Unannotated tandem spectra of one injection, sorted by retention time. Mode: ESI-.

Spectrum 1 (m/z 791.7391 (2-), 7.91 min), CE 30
m/z  int
202.0788  9
203.0860  5
665.7787  5
718.7598  36
719.2573  5
771.7420  100
772.2388  15
772.7438  6

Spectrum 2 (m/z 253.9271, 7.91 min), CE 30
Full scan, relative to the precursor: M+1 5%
m/z  int
106.9862  45
188.9384  13
201.0710  18
202.0788  100
203.0865  45
206.9502  10

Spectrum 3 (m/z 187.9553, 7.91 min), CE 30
m/z  int
50.1651  6
56.9958  100
67.9636  6
81.9912  9
118.2071  6

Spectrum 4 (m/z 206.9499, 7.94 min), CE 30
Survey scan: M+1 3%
m/z  int
56.9958  9
83.0853  3
201.0713  13
202.0788  100
203.0867  53

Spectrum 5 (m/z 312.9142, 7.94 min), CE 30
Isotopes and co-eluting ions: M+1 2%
m/z  int
188.9394  28
201.0719  14
202.0788  100
202.1023  5
203.0866  54
206.9124  9
206.9498  19
228.9331  9
246.9305  4
276.8799  3

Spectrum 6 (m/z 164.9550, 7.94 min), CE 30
m/z  int
56.9958  20
58.9916  3
59.0137  1
82.0536  1
97.9698  1
98.9632  21
121.0298  2
122.9675  3
123.9709  3
124.9717  2
140.9781  2
141.9813  5
142.9826  3
149.0095  4
164.9548  100

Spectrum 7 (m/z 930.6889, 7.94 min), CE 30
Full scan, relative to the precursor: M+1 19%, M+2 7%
m/z  int
201.0705  9
202.0788  89
203.0860  47
718.7628  15
824.7245  100
825.7185  6
877.6955  5
930.6888  72

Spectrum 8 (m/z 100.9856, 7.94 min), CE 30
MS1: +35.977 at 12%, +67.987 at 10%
m/z  int
56.9957  100
60.9931  12
80.0117  5

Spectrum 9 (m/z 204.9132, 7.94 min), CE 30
m/z  int
56.9958  72
59.0139  54
72.9698  4
99.0063  8
201.0710  14
202.0788  100
203.0862  50
204.9133  100

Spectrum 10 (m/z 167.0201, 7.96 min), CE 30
m/z  int
41.9986  8
45.0340  5
51.0468  5
68.9957  16
148.9732  100
149.9735  7

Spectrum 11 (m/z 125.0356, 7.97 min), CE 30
m/z  int
41.9986  100
125.0357  77

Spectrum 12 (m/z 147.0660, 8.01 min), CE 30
m/z  int
61.9885  77
66.0098  100
76.9613  20
92.0131  61
119.0240  49

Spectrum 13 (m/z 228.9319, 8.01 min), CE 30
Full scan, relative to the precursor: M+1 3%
m/z  int
162.9608  4
188.9393  100
201.0715  5
202.0788  46
203.0859  25
206.9500  64

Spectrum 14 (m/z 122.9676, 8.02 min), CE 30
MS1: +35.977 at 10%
m/z  int
41.9986  20
56.9957  100
79.9577  9
94.0297  10
122.9676  31

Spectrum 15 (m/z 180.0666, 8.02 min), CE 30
m/z  int
56.9960  27
74.9939  49
87.0089  72
140.9657  55
158.9764  29
159.0099  100
161.0456  49

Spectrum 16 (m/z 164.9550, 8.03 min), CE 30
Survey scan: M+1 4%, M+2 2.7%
m/z  int
56.9956  2
64.9462  1
98.9632  19
121.0294  19
137.1639  1
149.0099  6
164.9548  100

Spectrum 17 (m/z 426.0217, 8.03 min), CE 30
m/z  int
61.9883  24
201.0712  14
202.0788  100
203.0862  50

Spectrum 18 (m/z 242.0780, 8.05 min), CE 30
m/z  int
73.0297  3
93.0182  9
126.0562  5
180.1023  3
198.1127  13
201.0709  14
202.0788  100
203.0861  45
223.1086  3
225.0282  5

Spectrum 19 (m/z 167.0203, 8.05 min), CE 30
m/z  int
41.9985  5
68.9960  9
76.9701  4
78.9595  3
112.0406  3
124.0765  4
148.9733  100
149.0093  6
149.9733  7
167.0212  5

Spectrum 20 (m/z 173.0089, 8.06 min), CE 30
m/z  int
154.9473  100
155.9470  7

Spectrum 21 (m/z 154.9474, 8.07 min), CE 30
m/z  int
61.0091  1
90.9710  1
111.0454  1
119.1216  1
134.9732  1
135.0553  1
154.9475  100

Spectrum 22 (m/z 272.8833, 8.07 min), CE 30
m/z  int
116.9285  100
117.9293  6
201.0723  9
202.0788  70
203.0864  31
254.8723  5
272.8831  23

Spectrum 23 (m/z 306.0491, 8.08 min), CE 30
m/z  int
74.0249  4
115.0357  3
128.0354  6
143.0467  12
161.1908  3
201.0725  16
202.0788  100
203.0865  47
225.0500  4
254.0805  3
288.1625  4
296.8573  3

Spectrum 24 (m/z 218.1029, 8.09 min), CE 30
m/z  int
49.9564  3
59.0544  3
201.0726  15
202.0788  100
202.1022  5
203.0869  45

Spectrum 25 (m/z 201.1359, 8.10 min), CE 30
m/z  int
70.7845  32
85.0295  100
89.3706  29
94.6985  31
98.3195  35
112.2714  34
182.9789  58

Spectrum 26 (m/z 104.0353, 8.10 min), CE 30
m/z  int
74.0249  100
104.0356  60

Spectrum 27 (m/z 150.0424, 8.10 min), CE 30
m/z  int
41.9986  84
115.8958  59
150.0430  100

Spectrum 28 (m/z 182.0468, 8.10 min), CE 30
m/z  int
54.9755  3
112.9612  100

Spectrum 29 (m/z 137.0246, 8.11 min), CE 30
m/z  int
66.0100  8
76.9703  15
78.9594  13
93.0209  7
93.0459  5
94.9806  100
109.9422  30
111.9377  34
119.0179  3
137.0276  15

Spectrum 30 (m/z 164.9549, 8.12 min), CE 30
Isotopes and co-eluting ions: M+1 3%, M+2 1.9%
m/z  int
43.9442  1
92.9240  1
98.9634  20
121.0297  16
137.0119  1
139.1700  1
149.0097  5
164.9550  100

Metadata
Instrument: Thermo Orbitrap Exploris 120
Preparation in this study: Cells scraped in cold 80% methanol, sonicated, dried under nitrogen, reconstituted; HILIC (BEH Amide) negative-mode Orbitrap Exploris 120, m/z 70-1050, MS2 HCD; pooled QC injected every 10 runs.
Study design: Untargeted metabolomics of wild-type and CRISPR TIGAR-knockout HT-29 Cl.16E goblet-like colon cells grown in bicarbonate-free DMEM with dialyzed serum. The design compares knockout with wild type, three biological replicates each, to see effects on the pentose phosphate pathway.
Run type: pooled QC
Run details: material: Tumor cells; chromatography: HILIC; ACQUITY UPLC BEH Amide (150 x 2.1 mm, 1.7 μm)
Project: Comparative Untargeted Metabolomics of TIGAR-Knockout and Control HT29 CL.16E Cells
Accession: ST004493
